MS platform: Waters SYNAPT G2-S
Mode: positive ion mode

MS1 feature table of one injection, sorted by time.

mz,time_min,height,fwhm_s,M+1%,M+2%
1040.510,6.77,1.4e3,17,-,-
1101.605,6.79,2.0e3,17,-,-
1039.281,6.79,1.7e3,9,-,-
1112.429,6.79,1.6e3,3,-,-
1100.361,6.79,1.5e3,12,-,-
1169.830,6.79,1.3e3,13,-,-
353.230,6.79,1.1e3,9,-,-
1097.546,6.79,1.1e3,11,-,-
1050.570,6.79,9.1e2,7,-,-
237.149,6.80,1.4e3,13,-,-
1039.497,6.80,1.0e3,7,-,-
1097.780,6.82,2.8e3,10,-,-
1100.657,6.82,1.3e3,9,-,-
1169.267,6.84,1.9e3,9,-,-
464.282,6.84,1.3e3,5,-,-
1181.772,6.86,1.2e3,8,-,-
1112.549,6.86,5.7e2,4,-,-
1036.961,6.87,8.1e2,9,-,-
1166.086,6.87,5.8e2,11,-,-
1036.735,6.89,4.9e3,4,-,-
1170.707,6.89,1.5e3,9,-,-
144.992,6.89,7.6e2,40,-,-
1100.305,6.89,5.2e2,6,-,-
984.899,6.91,9.9e2,5,-,-
1165.957,6.92,1.0e3,8,-,-
179.143,6.94,1.5e3,8,-,-
368.150,6.94,1.2e3,6,-,-
384.116,6.94,9.1e2,4,-,-
1097.848,6.94,5.9e2,14,-,-
1170.073,6.96,9.5e2,14,-,-
1101.492,6.98,8.9e2,11,-,-
1100.786,6.98,5.7e2,16,-,-
218.156,6.98,4.6e2,7,-,-
1040.285,6.99,9.4e2,16,-,-
1101.242,6.99,9.2e2,9,-,-
308.207,6.99,7.2e2,16,-,-
342.264,6.99,3.6e2,7,-,-
309.207,7.02,6.4e2,9,-,-
975.500,7.04,1.9e3,14,34,-
1040.622,7.04,6.5e2,7,-,-
979.450,7.04,5.7e2,14,-,-
1036.902,7.06,6.8e2,5,-,-
973.487,7.06,4.0e2,7,-,-
219.138,7.07,1.1e3,6,-,-
1039.457,7.07,5.2e2,4,-,-
1069.558,7.09,6.1e3,3,50,31
974.497,7.09,3.9e3,15,-,-
423.363,7.09,3.7e2,6,-,-
1169.944,7.11,5.9e2,6,-,-
979.456,7.12,7.7e2,6,-,-
439.357,7.14,5.4e2,10,-,-
1097.488,7.14,3.8e2,6,-,-
1040.557,7.16,7.9e2,4,-,-
1097.787,7.16,3.9e2,4,-,-
116.976,7.18,3.7e2,28,-,-
398.241,7.19,2.2e3,3,-,-
277.216,7.19,6.6e2,5,-,-
423.234,7.21,1.1e3,6,-,-
1101.719,7.21,4.0e2,11,-,-
1181.659,7.23,4.9e2,7,-,-
1040.177,7.26,6.5e2,6,-,-
214.253,7.26,5.6e2,4,-,-
333.204,7.29,4.1e2,7,-,-
293.173,7.29,4.1e2,9,-,-
240.233,7.29,3.6e2,21,-,-
125.986,7.32,4.7e2,11,-,-
225.184,7.32,3.4e2,6,-,-
357.206,7.34,2.1e3,4,-,-
336.251,7.36,1.1e3,12,-,-
119.085,7.41,2.7e3,4,-,-
279.232,7.41,1.6e3,4,-,-
439.199,7.41,6.0e2,5,-,-
972.478,7.41,4.5e2,21,44,-
297.242,7.41,3.4e2,6,-,-
186.185,7.43,1.1e3,7,-,-
972.485,7.43,6.2e2,10,-,-
813.454,7.45,4.5e2,8,-,-
812.439,7.46,1.4e3,10,55,15
334.235,7.46,1.4e3,4,19,-
285.204,7.46,8.2e2,3,-,-
277.218,7.46,5.3e2,12,-,-
357.172,7.48,3.4e2,10,-,-
337.236,7.50,1.4e3,6,-,-
230.249,7.51,6.5e2,8,-,-
674.502,7.51,4.7e2,8,-,-
268.263,7.53,7.0e3,5,-,-
371.326,7.53,2.9e3,4,-,-
335.219,7.53,6.7e2,12,-,-
353.210,7.53,4.8e2,6,-,-
439.356,7.56,8.2e2,6,16,-
307.188,7.58,2.0e3,8,18,-
323.161,7.58,3.7e2,8,-,-
435.200,7.59,2.0e3,3,-,-
346.310,7.59,2.0e3,5,-,-
350.254,7.59,1.6e3,27,33,-
451.170,7.59,3.6e2,8,-,-
395.205,7.59,3.6e2,6,-,-
218.156,7.59,3.5e2,5,-,-
337.258,7.63,6.8e2,3,-,-
175.133,7.65,6.6e3,4,-,-
103.075,7.65,6.5e3,4,-,-
359.241,7.65,2.3e3,3,-,-
812.443,7.66,1.6e3,22,-,-
277.216,7.70,1.2e3,6,-,-
228.268,7.71,5.5e2,4,-,-
249.183,7.71,4.0e2,7,-,-
280.264,7.71,3.6e2,10,-,-
732.546,7.73,6.9e2,4,-,-
341.118,7.73,4.2e2,8,-,-
334.235,7.75,1.4e3,11,-,-
823.313,7.77,5.0e3,3,-,-
494.324,7.77,4.2e3,3,-,-
839.289,7.77,3.7e3,3,46,-
818.359,7.77,2.8e3,3,-,-
339.253,7.77,8.1e2,6,-,-
279.231,7.77,6.4e2,4,-,-
293.211,7.77,5.7e2,6,-,-
227.201,7.77,4.8e2,4,-,-
242.285,7.78,6.0e2,5,-,-
337.274,7.83,1.7e3,4,-,-
275.202,7.83,4.5e2,4,-,-
549.416,7.83,3.6e2,7,-,-
184.074,7.85,7.1e2,7,-,-
329.208,7.85,4.4e2,11,-,-
321.203,7.85,4.0e2,12,-,-
526.294,7.88,1.2e3,7,-,-
568.339,7.90,2.9e3,6,-,-
355.283,7.90,9.7e2,4,-,-
263.238,7.90,7.7e2,4,-,-
517.338,7.90,5.7e2,4,-,-
460.281,7.93,2.0e3,4,-,-
337.273,7.93,1.8e3,4,-,-
318.241,7.93,1.4e3,3,-,-
516.245,7.93,5.4e2,4,-,-
790.589,7.93,5.3e2,3,49,-
255.279,7.93,4.5e2,4,-,-
289.154,7.95,2.9e3,4,-,-
279.231,7.97,6.8e2,7,-,-
565.385,7.97,6.0e2,12,-,-
314.284,7.98,1.7e3,5,29,-
319.226,7.98,5.0e2,10,-,-
241.217,7.98,3.4e2,5,-,-
298.346,8.00,1.3e3,3,-,-
212.237,8.00,8.6e2,4,-,-
388.343,8.00,5.7e2,5,-,-
565.391,8.00,4.9e2,6,-,-
318.241,8.02,9.4e2,10,-,-
413.266,8.02,5.1e2,5,-,-
363.154,8.02,3.6e2,13,-,-
296.296,8.07,3.3e3,4,-,-
212.237,8.07,1.6e3,5,23,-
119.086,8.07,7.2e2,9,-,-
322.272,8.07,7.1e2,9,-,-
277.216,8.10,1.8e3,6,-,-
357.170,8.10,1.1e3,11,-,-
397.162,8.10,8.7e2,11,-,-
413.136,8.10,7.9e2,13,-,-
325.211,8.10,7.3e2,8,-,-
376.355,8.10,4.2e2,8,-,-
295.225,8.10,3.9e2,5,-,-
381.109,8.11,3.0e3,6,23,12
163.075,8.11,1.4e3,6,-,-
631.389,8.11,1.0e3,5,-,-
105.034,8.11,9.9e2,6,-,-
528.405,8.11,4.7e2,6,-,-
616.462,8.13,2.4e3,3,-,-
577.202,8.13,1.6e3,4,-,-
335.220,8.13,1.6e3,8,26,-
608.400,8.13,8.5e2,4,-,-
351.193,8.13,7.8e2,8,-,-
661.491,8.13,4.9e2,6,-,-
118.065,8.13,3.8e2,8,-,-
572.437,8.15,4.2e3,4,-,-
269.208,8.15,1.6e3,3,-,-
313.274,8.15,1.0e3,5,-,-
313.236,8.15,9.4e2,4,-,-
555.292,8.15,9.1e2,4,-,-
672.415,8.15,8.5e2,4,-,-
565.352,8.15,8.1e2,4,-,-
864.592,8.15,6.0e2,8,58,-
445.262,8.15,5.2e2,19,-,-
484.384,8.17,5.4e3,3,-,-
299.162,8.17,4.9e3,3,-,-
440.358,8.17,4.2e3,4,27,-
379.306,8.17,3.6e3,6,-,-
423.331,8.17,3.0e3,4,-,-
429.282,8.17,2.4e3,5,17,-
335.279,8.17,2.0e3,4,-,-
820.562,8.17,1.2e3,6,55,14
664.463,8.17,7.4e2,3,-,-
306.279,8.17,5.9e2,6,-,-
671.453,8.17,4.8e2,11,-,-
405.258,8.17,4.0e2,4,-,-
737.466,8.17,3.5e2,7,-,-
395.206,8.18,5.6e3,3,29,-
732.510,8.18,5.1e3,7,43,10
484.253,8.18,3.5e3,3,-,-
776.536,8.18,3.0e3,7,37,13
451.326,8.18,1.9e3,5,-,-
467.225,8.18,8.8e2,6,-,-
